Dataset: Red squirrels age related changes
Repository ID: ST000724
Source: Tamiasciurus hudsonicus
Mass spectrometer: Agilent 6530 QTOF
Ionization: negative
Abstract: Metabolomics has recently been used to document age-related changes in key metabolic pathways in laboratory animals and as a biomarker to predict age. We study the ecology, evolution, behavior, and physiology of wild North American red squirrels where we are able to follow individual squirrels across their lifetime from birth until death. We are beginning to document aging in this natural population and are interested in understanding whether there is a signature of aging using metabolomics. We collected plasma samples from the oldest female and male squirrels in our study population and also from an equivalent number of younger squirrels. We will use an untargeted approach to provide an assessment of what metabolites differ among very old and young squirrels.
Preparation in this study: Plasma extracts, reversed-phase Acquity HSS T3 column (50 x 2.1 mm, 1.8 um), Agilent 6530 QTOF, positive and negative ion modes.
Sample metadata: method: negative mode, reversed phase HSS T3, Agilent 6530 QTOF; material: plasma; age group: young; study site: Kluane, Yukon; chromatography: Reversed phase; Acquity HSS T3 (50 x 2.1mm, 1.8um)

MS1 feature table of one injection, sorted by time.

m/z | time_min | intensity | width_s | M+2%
651.204 | 3.68 | 1.3e3 | 5 | 28
700.148 | 3.68 | 1.1e3 | 5 | -
299.071 | 3.69 | 3.9e3 | 8 | 51
841.306 | 3.69 | 2.4e3 | 6 | 71
657.222 | 3.69 | 2.3e3 | 5 | 32
491.119 | 3.69 | 2.2e3 | 6 | 47
655.226 | 3.69 | 2.1e3 | 5 | -
249.088 | 3.69 | 1.8e3 | 7 | -
265.039 | 3.69 | 1.7e3 | 5 | -
497.138 | 3.69 | 1.7e3 | 8 | -
868.265 | 3.69 | 1.5e3 | 6 | -
61.989 | 3.69 | 1.2e3 | 9 | -
702.146 | 3.69 | 1.2e3 | 6 | -
649.209 | 3.69 | 1.0e3 | 5 | -
288.060 | 3.70 | 1.7e3 | 8 | -
328.955 | 3.72 | 1.3e3 | 9 | -
323.016 | 3.72 | 1.1e3 | 4 | -
339.057 | 3.72 | 2.0e3 | 10 | -
329.027 | 3.73 | 1.0e3 | 5 | -
382.101 | 3.73 | 1.0e3 | 6 | -
341.052 | 3.73 | 1.0e3 | 7 | -
215.033 | 3.74 | 2.9e3 | 18 | -
197.028 | 3.74 | 1.6e3 | 5 | -
129.055 | 3.75 | 1.4e3 | 14 | -
375.180 | 3.76 | 1.3e3 | 8 | -
190.928 | 3.82 | 1.4e3 | 103 | -
322.006 | 3.86 | 1.1e3 | 5 | -
164.929 | 3.87 | 1.5e3 | 19 | -
239.010 | 3.89 | 1.5e3 | 8 | -
249.038 | 3.92 | 2.7e3 | 7 | -
400.161 | 3.92 | 1.4e3 | 4 | -
308.135 | 3.93 | 1.1e3 | 6 | -
281.100 | 3.94 | 3.5e3 | 6 | -
264.110 | 3.95 | 4.6e3 | 4 | -
473.193 | 3.95 | 1.8e3 | 4 | 40
332.099 | 3.95 | 1.1e3 | 4 | -
235.925 | 3.96 | 1.1e3 | 15 | -
316.006 | 3.96 | 1.0e3 | 4 | -
131.070 | 3.97 | 1.1e3 | 6 | -
203.001 | 3.99 | 3.1e3 | 13 | -
161.045 | 4.00 | 1.8e3 | 123 | -
308.047 | 4.02 | 1.4e3 | 3 | -
156.066 | 4.03 | 4.2e3 | 6 | -
164.929 | 4.06 | 1.2e3 | 10 | -
365.003 | 4.07 | 1.4e3 | 8 | -
175.022 | 4.07 | 1.3e3 | 7 | -
343.021 | 4.09 | 4.1e3 | 7 | -
345.018 | 4.09 | 1.5e3 | 8 | -
321.038 | 4.09 | 1.3e3 | 4 | -
259.815 | 4.09 | 1.0e3 | 10 | -
593.112 | 4.10 | 4.1e3 | 5 | 12
369.014 | 4.10 | 1.8e3 | 6 | -
374.958 | 4.10 | 1.1e3 | 7 | -
164.835 | 4.11 | 2.6e3 | 10 | -
375.030 | 4.11 | 2.0e3 | 8 | -
137.024 | 4.15 | 2.9e3 | 5 | -
190.054 | 4.17 | 4.1e3 | 6 | -
180.972 | 4.17 | 1.6e3 | 44 | -
197.022 | 4.17 | 1.2e3 | 9 | -
164.927 | 4.18 | 1.6e3 | 4 | -
224.056 | 4.18 | 1.2e3 | 5 | -
215.032 | 4.19 | 1.6e3 | 19 | -
179.056 | 4.19 | 1.5e3 | 8 | -
186.055 | 4.20 | 1.3e3 | 5 | -
102.956 | 4.24 | 1.4e3 | 48 | -
235.925 | 4.26 | 9.6e2 | 17 | -
247.028 | 4.27 | 1.2e3 | 11 | -
131.071 | 4.30 | 1.1e3 | 5 | -
222.077 | 4.32 | 2.1e3 | 7 | -
327.019 | 4.33 | 1.5e3 | 5 | -
337.054 | 4.35 | 2.5e3 | 6 | -
327.014 | 4.35 | 1.1e3 | 4 | -
158.082 | 4.37 | 2.5e3 | 6 | -
127.040 | 4.42 | 9.8e2 | 7 | -
260.990 | 4.43 | 3.0e3 | 15 | -
259.995 | 4.47 | 5.5e3 | 15 | -
189.011 | 4.48 | 1.2e3 | 8 | -
145.041 | 4.48 | 1.1e3 | 5 | -
179.049 | 4.49 | 1.6e3 | 5 | -
187.014 | 4.50 | 3.3e3 | 9 | -
281.099 | 4.51 | 1.4e3 | 8 | -
265.032 | 4.51 | 1.1e3 | 10 | -
131.061 | 4.53 | 1.7e3 | 8 | -
207.836 | 4.55 | 2.2e3 | 89 | -
164.929 | 4.60 | 1.5e3 | 37 | -
146.938 | 4.63 | 9.6e2 | 16 | -
215.033 | 4.67 | 1.4e3 | 19 | -
242.943 | 4.68 | 1.3e3 | 12 | -
259.129 | 4.70 | 2.4e3 | 5 | -
199.057 | 4.71 | 1.2e3 | 4 | -
138.056 | 4.77 | 1.7e3 | 6 | -
182.045 | 4.78 | 1.5e3 | 4 | -
313.092 | 4.86 | 2.1e3 | 6 | -
244.997 | 4.87 | 1.4e3 | 11 | -
189.011 | 4.89 | 1.5e3 | 11 | -
265.030 | 4.90 | 1.5e3 | 10 | -
187.014 | 4.91 | 3.7e3 | 11 | -
257.819 | 4.91 | 3.5e3 | 12 | -
281.100 | 4.91 | 2.6e3 | 8 | -
134.061 | 4.91 | 1.9e3 | 5 | -
330.096 | 4.92 | 4.8e3 | 5 | -
214.028 | 4.92 | 2.9e3 | 6 | -
248.980 | 4.92 | 9.9e2 | 3 | -
236.009 | 4.93 | 4.9e3 | 5 | -
255.822 | 4.93 | 3.9e3 | 11 | -
379.091 | 4.93 | 2.6e3 | 4 | -
557.261 | 4.93 | 2.5e3 | 4 | -
357.110 | 4.93 | 2.5e3 | 4 | -
254.930 | 4.93 | 1.6e3 | 7 | -
340.890 | 4.93 | 1.5e3 | 5 | -
238.006 | 4.93 | 1.5e3 | 6 | -
291.894 | 4.93 | 1.3e3 | 6 | -
289.897 | 4.93 | 1.3e3 | 6 | -
314.026 | 4.93 | 9.7e2 | 6 | -
338.893 | 4.93 | 1.8e3 | 5 | -
308.112 | 4.93 | 1.6e3 | 5 | -
216.026 | 4.93 | 1.3e3 | 5 | -
259.816 | 4.93 | 1.2e3 | 12 | -
259.003 | 4.94 | 2.5e3 | 8 | -
308.007 | 4.95 | 1.1e3 | 5 | -
175.061 | 5.00 | 2.4e3 | 5 | -
205.839 | 5.00 | 2.1e3 | 90 | -
214.032 | 5.00 | 1.1e3 | 4 | -
215.035 | 5.01 | 1.3e3 | 7 | -
369.083 | 5.03 | 1.7e3 | 5 | -
121.029 | 5.07 | 1.8e3 | 5 | -
151.039 | 5.07 | 1.5e3 | 6 | -
207.050 | 5.10 | 1.5e3 | 94 | -
242.944 | 5.14 | 1.3e3 | 13 | -
293.115 | 5.17 | 1.1e3 | 6 | -
355.067 | 5.18 | 1.9e3 | 7 | -
957.971 | 5.21 | 1.0e3 | 14 | -
185.002 | 5.30 | 2.9e3 | 6 | -
275.006 | 5.30 | 1.0e3 | 14 | -
274.011 | 5.33 | 1.9e3 | 13 | -
164.928 | 5.33 | 1.6e3 | 39 | -
206.972 | 5.33 | 1.1e3 | 9 | -
259.109 | 5.34 | 1.7e3 | 5 | -
261.104 | 5.36 | 2.6e3 | 4 | -
180.974 | 5.38 | 1.4e3 | 5 | -
175.098 | 5.42 | 1.2e3 | 6 | -
262.909 | 5.45 | 2.6e3 | 7 | -
297.064 | 5.46 | 4.1e3 | 5 | -
261.903 | 5.46 | 2.1e3 | 6 | -
264.906 | 5.46 | 1.5e3 | 5 | -
164.835 | 5.46 | 1.4e3 | 9 | -
201.077 | 5.46 | 1.3e3 | 6 | -
194.996 | 5.47 | 5.4e3 | 6 | -
266.995 | 5.47 | 2.4e3 | 5 | -
197.005 | 5.47 | 1.9e3 | 6 | -
263.900 | 5.47 | 1.5e3 | 6 | -
131.071 | 5.47 | 1.2e3 | 5 | -
222.015 | 5.48 | 1.4e3 | 9 | -
957.970 | 5.51 | 1.1e3 | 62 | -
203.092 | 5.52 | 1.9e3 | 5 | -
163.039 | 5.53 | 1.6e3 | 13 | -
217.070 | 5.58 | 1.1e3 | 13 | -
179.055 | 5.60 | 1.3e3 | 11 | -
363.144 | 5.63 | 1.3e3 | 4 | -
215.032 | 5.64 | 1.3e3 | 72 | -
369.082 | 5.65 | 1.6e3 | 6 | -
59.015 | 5.65 | 1.6e3 | 5 | -
197.021 | 5.65 | 1.0e3 | 7 | -
199.058 | 5.66 | 3.2e3 | 5 | -
189.030 | 5.66 | 1.5e3 | 5 | -
197.021 | 5.72 | 1.0e3 | 4 | -
207.931 | 5.73 | 1.2e3 | 45 | -
255.822 | 5.75 | 2.1e3 | 64 | -
257.819 | 5.76 | 2.0e3 | 98 | -
179.054 | 5.76 | 1.5e3 | 31 | -
260.053 | 5.78 | 1.6e3 | 6 | -
197.024 | 5.78 | 1.1e3 | 16 | -
151.039 | 5.80 | 1.2e3 | 5 | -
242.944 | 5.82 | 1.2e3 | 40 | -
250.072 | 5.83 | 3.0e3 | 5 | -
213.981 | 5.87 | 1.5e3 | 12 | -
181.048 | 5.87 | 1.3e3 | 5 | -
233.007 | 5.89 | 2.3e3 | 6 | -
121.029 | 5.90 | 2.3e3 | 5 | -
222.978 | 5.90 | 1.1e3 | 6 | -
188.092 | 5.93 | 2.1e3 | 6 | -
179.055 | 6.26 | 1.4e3 | 42 | -
199.058 | 6.32 | 1.3e3 | 5 | -
197.024 | 6.34 | 1.0e3 | 6 | -
248.960 | 6.36 | 1.1e3 | 20 | -
299.075 | 6.42 | 1.1e3 | 7 | -
135.045 | 6.43 | 1.4e3 | 5 | -
231.077 | 6.45 | 4.9e3 | 5 | -
429.117 | 6.48 | 1.3e3 | 5 | -
207.933 | 6.48 | 1.1e3 | 7 | -
397.107 | 6.49 | 1.8e3 | 5 | -
207.929 | 6.52 | 1.1e3 | 37 | -
203.092 | 6.53 | 1.4e3 | 5 | -
199.059 | 6.55 | 1.7e3 | 5 | -
189.029 | 6.56 | 1.3e3 | 4 | -
207.050 | 6.58 | 1.6e3 | 153 | -
249.087 | 6.60 | 1.2e3 | 5 | -
369.083 | 6.61 | 1.1e3 | 4 | -
215.031 | 6.65 | 1.1e3 | 11 | -
233.042 | 6.66 | 2.5e3 | 5 | -
